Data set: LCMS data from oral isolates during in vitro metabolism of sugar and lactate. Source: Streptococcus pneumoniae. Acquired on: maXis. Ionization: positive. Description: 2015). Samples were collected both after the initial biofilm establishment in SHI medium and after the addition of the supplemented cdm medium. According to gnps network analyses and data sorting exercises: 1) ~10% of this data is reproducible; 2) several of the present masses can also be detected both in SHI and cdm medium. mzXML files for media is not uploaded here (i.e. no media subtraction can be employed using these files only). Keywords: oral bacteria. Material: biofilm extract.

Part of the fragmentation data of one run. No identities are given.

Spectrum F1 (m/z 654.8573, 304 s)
125.074,8  136.080,11  143.125,7  185.164,37  186.171,9  213.158,87  214.163,18  235.139,10  250.176,7  256.148,9  284.139,9  312.226,16  367.169,13  396.992,7  404.213,7  409.206,13  417.717,20  418.209,8  425.214,8  447.290,11  456.486,7  465.961,8  475.286,7  549.283,10  551.280,12  552.291,9  572.311,7  654.858,100

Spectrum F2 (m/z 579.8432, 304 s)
89.056,15  125.083,19  133.088,43  144.079,19  175.100,19  188.098,26  221.140,22  232.133,17  254.136,15  266.913,16  279.948,16  291.149,16  331.982,19  336.107,16  353.220,27  365.138,16  366.989,16  414.019,16  496.177,21  530.138,18  556.612,18  568.859,44  569.857,16  569.926,17  571.335,40  571.832,46  577.870,42  579.847,100

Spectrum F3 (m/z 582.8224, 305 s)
134.089,29  166.094,34  177.111,24  233.156,25  254.053,24  254.142,60  276.164,27  304.137,24  305.962,34  308.191,26  314.106,27  342.695,25  440.692,26  507.272,23  526.858,24  545.953,23  549.306,29  551.501,37  571.323,45  571.832,70  572.315,25  572.839,29  579.845,43  580.338,66  580.432,24  580.852,23  581.319,30  582.819,100

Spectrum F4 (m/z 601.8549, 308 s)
102.072,20  124.077,21  131.069,16  133.087,34  177.110,17  199.095,17  221.139,17  227.827,18  303.142,24  320.181,23  343.087,17  343.178,20  402.155,18  416.924,18  430.053,18  462.094,20  492.341,19  509.282,17  533.874,23  536.554,17  543.041,17  571.343,17  572.257,22  590.883,24  593.351,27  593.841,23  595.196,17  601.851,100

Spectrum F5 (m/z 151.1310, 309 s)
91.051,5  92.060,4  106.068,5  107.077,7  108.078,6  110.979,6  120.079,7  122.059,5  122.087,5  123.019,5  132.004,7  133.951,5  134.096,48  134.867,4  134.999,5  135.080,6  135.104,100  136.106,8  136.951,5  148.113,5  148.901,5  151.127,27

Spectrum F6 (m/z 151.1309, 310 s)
108.075,5  118.075,5  120.081,21  122.015,5  122.094,5  132.005,8  134.095,36  135.054,4  135.104,100  135.135,4  136.105,23  148.116,5  149.062,6  149.113,5  151.130,39

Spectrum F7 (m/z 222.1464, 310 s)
109.009,52  117.058,24  119.087,25  124.019,21  134.943,22  134.976,27  136.021,23  137.020,34  150.036,24  151.031,44  154.092,38  161.137,41  171.117,26  175.031,25  175.113,46  177.004,28  177.048,100  177.120,22  178.050,57  178.091,36  180.046,26  182.947,23  184.022,32  184.985,25  187.031,28  190.043,30  204.116,27  217.050,23

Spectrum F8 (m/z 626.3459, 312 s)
457.992,6  478.989,5  541.007,9  542.019,7  615.351,6  619.463,4  622.021,7  623.030,100  623.870,11  624.034,36  626.351,12

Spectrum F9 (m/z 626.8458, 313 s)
144.079,11  203.071,9  272.236,10  290.006,11  290.946,11  375.972,11  395.973,12  411.977,11  450.202,10  453.006,9  455.704,12  455.988,10  484.021,14  493.976,11  513.076,10  516.498,10  539.989,11  540.022,9  541.039,11  542.013,13  560.028,12  601.911,11  622.041,11  623.030,39  624.031,100  624.346,10  625.038,25  626.850,10

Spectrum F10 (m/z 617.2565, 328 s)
158.080,22  166.083,26  174.897,25  226.986,23  251.121,27  266.007,25  273.015,25  291.938,24  292.920,28  297.125,69  308.935,24  313.128,28  322.014,24  335.152,24  353.955,26  390.020,26  393.970,34  394.126,28  415.973,43  416.948,23  421.099,26  436.206,25  437.202,29  477.993,74  536.979,23  540.007,100  558.017,52  617.258,61

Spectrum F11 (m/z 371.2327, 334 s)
101.057,39  147.069,42  182.936,48  210.079,40  229.927,41  239.123,45  243.926,38  254.066,43  254.158,49  256.075,39  265.903,42  293.105,42  327.119,46  329.005,40  330.989,39  339.010,42  340.015,41  347.999,49  360.392,41  371.237,100

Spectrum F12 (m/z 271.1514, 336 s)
104.990,7  105.066,6  114.956,7  117.067,5  125.094,6  128.990,6  130.935,5  135.003,6  138.022,8  145.977,7  157.026,4  165.008,6  170.085,6  177.088,5  182.952,6  184.920,5  185.134,6  190.968,6  196.090,5  209.151,7  213.162,8  225.054,6  225.227,5  237.151,5  254.244,7  257.066,6  269.201,6  271.151,100

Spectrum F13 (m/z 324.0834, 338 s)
121.101,10  142.077,7  157.097,100  158.106,15  159.105,9  160.025,9  162.046,9  182.119,8  183.106,8  183.906,8  194.011,15  196.007,10  197.109,8  197.134,10  204.056,7  237.016,35  242.920,7  270.951,7  285.276,11  286.994,10  288.104,12  293.071,8  297.013,9  300.132,8  305.211,8  305.907,9  309.138,7  324.081,19

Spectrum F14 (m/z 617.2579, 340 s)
125.993,27  135.004,28  165.069,29  168.103,34  190.974,25  195.052,25  237.105,26  248.983,31  291.981,29  301.105,26  311.954,28  314.946,35  365.968,33  385.107,26  393.978,41  413.981,28  415.969,36  434.191,29  455.972,35  466.125,25  475.998,26  477.989,33  524.239,26  540.007,100  568.768,33  578.669,29  599.254,30  617.262,45

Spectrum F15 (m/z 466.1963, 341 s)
132.958,11  174.143,15  185.071,12  209.082,12  214.973,12  232.100,12  237.056,11  238.109,11  242.093,12  242.104,11  253.103,12  269.103,11  277.128,12  284.119,14  288.111,11  291.129,11  300.232,13  315.144,14  319.120,11  333.136,11  343.127,11  363.175,11  389.148,11  396.167,12  408.164,12  411.242,11  464.183,11  466.196,100

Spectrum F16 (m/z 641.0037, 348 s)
101.003,28  133.082,100  134.082,26  196.085,33  236.135,28  250.834,36  252.935,26  297.128,26  302.986,29  323.920,37  328.240,26  349.203,32  381.195,31  419.227,27  421.091,27  446.199,27  459.719,26  468.710,35  483.164,25  494.184,29  521.990,33  554.187,26  582.010,36  601.998,32  637.652,25  638.228,41  638.403,26  640.995,62

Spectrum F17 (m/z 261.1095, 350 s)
105.072,6  110.977,6  116.970,6  129.069,5  131.005,13  145.031,6  145.075,8  146.999,7  158.060,11  158.932,7  170.935,6  172.100,6  174.992,7  178.899,7  180.952,6  182.957,6  186.088,9  191.026,7  195.013,6  219.084,5  220.943,5  227.124,7  230.182,6  236.949,5  243.153,8  245.113,5  259.130,5  261.109,100

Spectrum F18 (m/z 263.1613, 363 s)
110.067,24  115.999,36  131.085,33  136.074,34  136.097,38  136.937,44  150.018,29  150.899,31  152.889,32  153.860,35  163.104,31  174.994,21  180.134,30  183.062,26  184.098,24  191.076,32  191.107,57  193.014,29  194.061,28  200.927,32  216.022,27  223.120,30  229.000,30  229.141,43  235.081,27  246.935,30  255.111,26  263.160,100

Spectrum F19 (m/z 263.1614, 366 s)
98.974,5  99.990,7  120.999,8  133.047,7  134.980,6  144.941,9  146.997,7  154.995,9  162.964,8  165.932,8  165.981,7  171.112,7  174.993,8  175.983,6  183.076,5  184.095,7  191.111,17  193.003,6  206.123,6  219.169,8  227.037,6  237.029,7  238.099,6  250.983,9  261.115,15  261.124,11  261.134,16  263.161,100

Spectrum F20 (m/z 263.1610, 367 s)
123.079,10  134.943,14  135.001,13  139.076,12  142.087,20  149.057,9  153.054,10  157.001,17  163.040,12  167.139,11  168.103,16  171.125,15  182.086,18  185.004,12  193.981,9  195.060,13  198.015,13  198.957,14  207.104,9  210.954,9  222.066,12  231.143,15  243.162,12  245.025,12  245.112,11  261.114,11  261.132,25  263.160,100

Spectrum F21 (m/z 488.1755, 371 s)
93.069,11  115.047,12  173.081,9  188.985,8  203.043,9  221.047,10  232.070,9  233.084,9  252.192,10  257.050,10  262.987,8  268.066,8  322.010,9  344.104,11  359.256,9  383.090,11  392.449,10  401.238,9  415.284,8  423.222,10  428.153,10  431.181,10  448.953,10  463.657,8  485.305,8  486.147,8  486.205,9  488.179,100

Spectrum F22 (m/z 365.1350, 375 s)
102.066,16  149.079,13  159.120,11  165.013,11  174.991,13  175.147,13  175.983,13  182.952,17  184.990,11  199.126,12  200.113,12  213.101,10  216.063,12  238.112,11  243.094,12  246.010,13  270.113,13  282.120,21  292.938,11  298.121,12  306.102,12  322.264,12  327.238,11  332.149,13  335.090,13  339.208,15  358.137,15  365.130,100

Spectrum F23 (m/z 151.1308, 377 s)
120.080,9  134.096,34  135.104,100  136.108,5  151.130,13

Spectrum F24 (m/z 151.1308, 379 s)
120.080,8  134.096,23  135.104,100  136.108,10  138.029,4  151.131,21

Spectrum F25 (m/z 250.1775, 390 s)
111.078,12  132.012,10  149.014,13  155.027,13  163.152,11  175.071,12  178.899,10  189.147,8  193.062,9  193.111,15  201.054,12  202.097,15  215.008,13  221.029,8  230.094,14  235.133,11  250.177,100

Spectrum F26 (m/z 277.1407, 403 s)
110.061,11  114.966,8  140.080,9  142.020,9  142.928,8  157.965,8  164.998,8  166.980,10  171.109,10  181.099,9  183.985,8  190.999,8  192.998,8  194.983,8  197.976,8  201.049,22  202.045,9  212.941,11  219.054,8  230.950,9  234.069,8  247.132,8  251.115,10  251.989,11  252.075,8  260.184,8  275.115,11  277.140,100

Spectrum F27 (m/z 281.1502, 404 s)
111.113,8  123.083,7  149.025,7  152.024,9  152.080,11  156.169,8  166.939,8  169.098,6  170.161,7  171.003,8  171.043,8  194.136,7  198.085,8  201.044,9  204.037,9  205.937,7  206.992,8  219.066,8  221.077,7  225.066,7  228.976,8  233.062,7  241.112,8  247.990,7  248.163,7  262.123,8  263.178,6  281.150,100

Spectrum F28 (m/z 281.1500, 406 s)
98.983,7  111.111,7  130.032,11  145.015,7  145.106,8  145.985,8  147.076,7  154.075,6  158.005,8  171.964,6  181.051,9  185.107,8  191.090,8  202.046,6  205.121,7  221.032,6  222.847,6  224.922,9  231.016,7  240.967,7  249.066,6  252.992,8  253.157,7  255.098,6  265.225,7  279.059,7  279.155,7  281.151,100

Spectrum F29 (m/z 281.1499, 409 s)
97.998,14  105.945,10  134.930,12  147.115,13  151.058,10  153.996,11  167.021,14  169.059,16  170.148,12  181.083,14  194.883,11  197.025,11  201.161,9  205.121,12  207.052,11  210.013,10  212.143,9  216.145,12  217.190,11  220.967,10  223.126,10  237.194,15  240.013,11  241.291,12  248.988,15  279.089,16  279.242,14  281.151,100

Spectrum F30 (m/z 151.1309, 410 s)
107.087,5  120.081,10  121.084,6  132.002,5  134.096,45  135.104,100  136.106,17  151.132,21
